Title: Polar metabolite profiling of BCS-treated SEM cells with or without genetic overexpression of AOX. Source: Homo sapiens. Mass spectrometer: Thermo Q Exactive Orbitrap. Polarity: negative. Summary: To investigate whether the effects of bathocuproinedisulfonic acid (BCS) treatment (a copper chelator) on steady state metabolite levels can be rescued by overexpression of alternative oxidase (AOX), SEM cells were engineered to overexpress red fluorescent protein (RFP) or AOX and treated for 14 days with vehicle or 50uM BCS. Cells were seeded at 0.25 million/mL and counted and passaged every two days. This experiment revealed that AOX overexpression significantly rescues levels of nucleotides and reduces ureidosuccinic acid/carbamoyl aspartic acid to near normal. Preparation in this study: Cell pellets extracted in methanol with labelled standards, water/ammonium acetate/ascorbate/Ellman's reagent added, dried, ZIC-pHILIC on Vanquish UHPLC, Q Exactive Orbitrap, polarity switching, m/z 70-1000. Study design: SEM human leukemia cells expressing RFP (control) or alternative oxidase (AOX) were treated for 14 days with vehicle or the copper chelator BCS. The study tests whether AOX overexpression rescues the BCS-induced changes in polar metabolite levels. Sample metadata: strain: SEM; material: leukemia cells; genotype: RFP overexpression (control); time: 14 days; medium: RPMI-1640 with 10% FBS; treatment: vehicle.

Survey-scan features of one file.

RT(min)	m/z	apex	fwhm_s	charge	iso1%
11.06	134.047	2.8e5	18	-	-
11.06	545.968	2.6e5	12	1	24
11.06	78.959	2.2e5	18	-	-
11.06	392.904	1.6e5	12	-	-
11.06	118.041	1.1e5	163	-	-
11.06	573.965	6.9e4	14	1	33
11.06	424.055	5.8e4	34	-	-
11.08	546.502	5.6e4	9	-	-
11.09	363.038	5.8e5	18	1	14
11.09	112.988	4.3e5	5	-	-
11.09	379.033	3.7e5	22	1	16
11.09	587.979	2.4e5	12	-	-
11.09	516.973	2.1e5	8	1	27
11.09	362.041	1.6e5	11	-	-
11.09	213.007	1.6e5	14	-	-
11.09	139.023	1.5e5	83	-	-
11.09	427.025	1.3e5	17	1	29
11.09	350.042	9.3e4	22	-	-
11.09	133.087	8.5e4	137	-	-
11.09	378.037	7.9e4	26	-	-
11.09	193.008	7.6e4	26	-	-
11.09	189.052	7.6e4	9	-	-
11.09	227.129	6.7e4	6	-	-
11.09	561.947	6.6e4	9	-	-
11.11	289.115	1.3e5	9	-	-
11.11	543.935	9.7e4	12	-	-
11.11	517.473	6.4e4	8	2	86
11.11	380.064	1.8e5	15	1	13
11.11	90.971	1.4e5	24	-	-
11.11	134.986	8.9e4	6	-	-
11.11	563.936	8.5e4	11	-	-
11.11	309.992	5.6e4	18	-	-
11.13	306.986	3.4e5	3	1	16
11.13	257.981	2.6e5	3	-	-
11.13	364.991	2.2e5	5	-	-
11.13	602.990	9.6e4	6	-	-
11.14	143.108	8.4e5	5	-	-
11.14	402.995	4.7e5	11	1	10
11.14	346.056	7.5e4	14	-	-
11.14	124.023	5.9e4	46	-	-
11.16	625.939	7.2e4	21	-	-
11.16	136.033	1.3e6	18	-	-
11.16	129.019	1.0e6	11	-	-
11.16	197.974	8.3e4	14	-	-
11.16	549.939	8.2e4	18	1	29
11.18	372.003	1.6e5	12	1	27
11.19	99.009	7.5e5	74	1	4
11.19	425.038	3.9e5	26	-	-
11.19	241.012	3.2e5	9	1	11
11.19	319.044	1.1e5	11	-	-
11.19	422.038	1.1e5	21	-	-
11.19	134.989	9.6e4	11	-	-
11.19	178.992	6.8e4	17	-	-
11.19	404.027	5.8e4	6	-	-
11.21	175.036	1.3e6	9	1	6
11.21	112.988	5.1e5	26	-	-
11.21	135.025	1.7e5	8	-	-
11.21	353.009	1.4e5	13	1	26
11.21	254.991	6.6e4	11	-	-
11.21	117.056	6.5e4	69	-	-
11.21	88.040	6.3e4	18	-	-
11.23	261.966	8.5e4	12	-	-
11.24	424.041	1.1e5	20	-	-
11.24	388.966	9.7e4	28	-	-
11.24	213.150	6.4e4	34	-	-
11.24	223.134	5.8e4	8	-	-
11.26	88.988	3.1e5	8	-	-
11.26	197.977	2.6e5	14	-	-
11.26	134.988	8.0e4	8	-	-
11.26	466.988	6.6e4	23	-	-
11.26	170.009	6.1e4	25	-	-
11.26	395.028	5.7e4	12	-	-
11.29	257.981	1.2e6	3	-	-
11.29	391.033	1.2e6	13	1	13
11.29	306.985	1.1e6	3	1	13
11.29	364.991	4.7e5	3	1	9
11.29	390.036	2.8e5	6	-	-
11.29	138.986	2.6e5	6	-	-
11.29	602.987	1.7e5	3	-	-
11.29	197.913	9.7e4	14	-	-
11.29	381.049	7.5e4	4	-	-
11.29	349.022	7.2e4	3	-	-
11.29	503.054	7.1e4	5	-	-
11.29	154.995	6.5e4	9	-	-
11.29	198.064	5.6e4	8	-	-
11.34	118.998	4.5e5	6	-	-
11.34	239.004	8.9e4	31	-	-
11.34	197.973	8.1e4	8	-	-
11.34	111.045	6.2e4	46	-	-
11.34	138.015	5.5e4	31	-	-
11.37	123.999	1.0e6	79	-	-
11.37	129.019	1.0e6	9	-	-
11.37	89.024	1.0e6	14	1	3
11.37	143.108	8.4e5	8	-	-
11.37	154.975	1.2e5	8	-	-
11.37	341.073	9.2e4	14	-	-
11.37	135.072	6.1e4	15	-	-
11.37	533.087	5.8e4	9	-	-
11.37	206.030	5.7e4	17	-	-
11.39	285.073	3.2e5	9	1	10
11.39	303.083	9.5e5	10	1	14
11.39	335.006	1.4e5	11	-	-
11.39	184.986	1.3e5	15	-	-
11.39	135.025	1.1e5	9	-	-
11.39	225.150	6.8e4	3	-	-
11.39	116.080	6.7e4	58	-	-
11.39	235.046	6.0e4	12	-	-
11.41	364.992	2.1e5	3	1	16
11.41	257.981	9.1e4	3	-	-
11.42	118.999	9.0e5	9	-	-
11.42	108.004	2.0e5	37	-	-
11.42	245.030	1.0e5	10	-	-
11.42	197.910	8.0e4	6	-	-
11.42	146.046	7.5e4	29	-	-
11.44	149.009	2.4e5	18	-	-
11.44	578.960	6.0e4	16	-	-
11.46	335.043	1.8e5	14	-	-
11.47	125.061	5.7e4	81	-	-
11.47	334.047	5.7e4	14	-	-
11.47	178.992	5.7e4	32	-	-
11.49	426.069	2.1e5	22	-	-
11.49	402.011	1.2e5	15	-	-
11.49	198.004	9.4e4	9	-	-
11.52	367.052	2.9e5	23	-	-
11.52	385.063	1.2e5	18	-	-
11.52	425.073	7.0e4	12	-	-
11.52	192.023	6.7e4	23	-	-
11.52	265.056	6.4e4	11	-	-
11.52	351.057	5.5e4	10	-	-
11.54	365.036	6.9e4	17	-	-
11.54	106.996	8.0e5	90	-	-
11.54	248.973	3.7e5	71	-	-
11.54	197.977	3.1e5	18	-	-
11.54	168.981	9.1e4	9	-	-
11.54	153.990	7.4e4	8	-	-
11.54	135.971	6.2e4	31	-	-
11.54	408.047	5.8e4	15	-	-
11.54	100.040	5.6e4	70	-	-
11.54	210.992	5.5e4	8	-	-
11.57	123.999	1.3e6	21	-	-
11.57	88.988	5.5e5	18	-	-
11.57	172.958	1.2e5	35	-	-
11.57	127.040	7.2e4	104	-	-
11.59	643.119	9.8e4	9	1	28
11.59	408.059	8.4e4	26	-	-
11.60	129.019	1.2e6	12	-	-
11.60	112.988	6.5e5	11	-	-
11.60	219.969	1.4e5	18	-	-
11.60	198.064	7.5e4	9	-	-
11.60	279.036	6.9e4	12	-	-
11.60	126.020	6.9e4	17	-	-
11.60	185.987	6.1e4	15	-	-
11.62	744.087	2.0e5	12	1	26
11.62	177.092	9.5e4	71	-	-
11.65	101.061	3.6e5	323	-	-
11.65	267.036	3.0e5	12	-	-
11.65	371.539	9.3e4	12	2	47
11.65	314.006	7.4e4	15	-	-
11.65	137.036	7.3e4	11	-	-
11.65	170.028	7.3e4	109	-	-
11.65	205.035	7.1e4	9	-	-
11.65	279.233	5.9e4	5	-	-
11.67	265.020	6.3e5	17	1	10
11.67	257.981	4.6e5	3	-	-
11.67	393.048	4.5e5	4	1	12
11.67	306.985	4.2e5	3	-	-
11.67	391.033	3.7e5	3	-	-
11.67	425.038	3.2e5	3	-	-
11.67	364.991	2.9e5	3	-	-
11.67	108.004	2.4e5	9	-	-
11.67	100.988	1.6e5	12	-	-
11.67	424.042	1.0e5	6	-	-
11.67	392.052	9.4e4	5	-	-
11.67	381.048	9.4e4	12	-	-
11.67	278.999	8.7e4	20	-	-
11.67	175.033	8.5e4	21	-	-
11.67	407.028	7.8e4	3	-	-
11.67	390.037	6.6e4	5	-	-
11.67	179.020	5.9e4	8	-	-
11.67	426.938	5.5e4	5	-	-
11.69	427.053	2.1e5	8	1	11
11.70	175.016	1.1e5	8	-	-
11.70	235.027	6.2e4	5	-	-
11.70	287.002	5.7e4	3	-	-
11.72	441.050	1.4e5	10	1	18
11.72	313.004	1.2e6	18	-	-
11.72	390.982	7.4e5	26	1	16
11.72	312.008	3.2e5	15	-	-
11.72	389.985	2.1e5	14	-	-
11.72	409.099	1.6e5	13	-	-
11.72	468.959	9.8e4	19	1	37
11.72	150.002	9.2e4	75	-	-
11.72	277.057	7.3e4	23	-	-
11.72	145.087	6.7e4	46	-	-
11.72	259.007	5.8e4	6	-	-
11.74	307.012	3.5e5	8	1	10
11.75	166.040	1.2e5	166	-	-
11.75	155.071	9.7e4	66	-	-
11.75	277.018	9.5e4	11	-	-
11.75	306.015	9.5e4	8	-	-
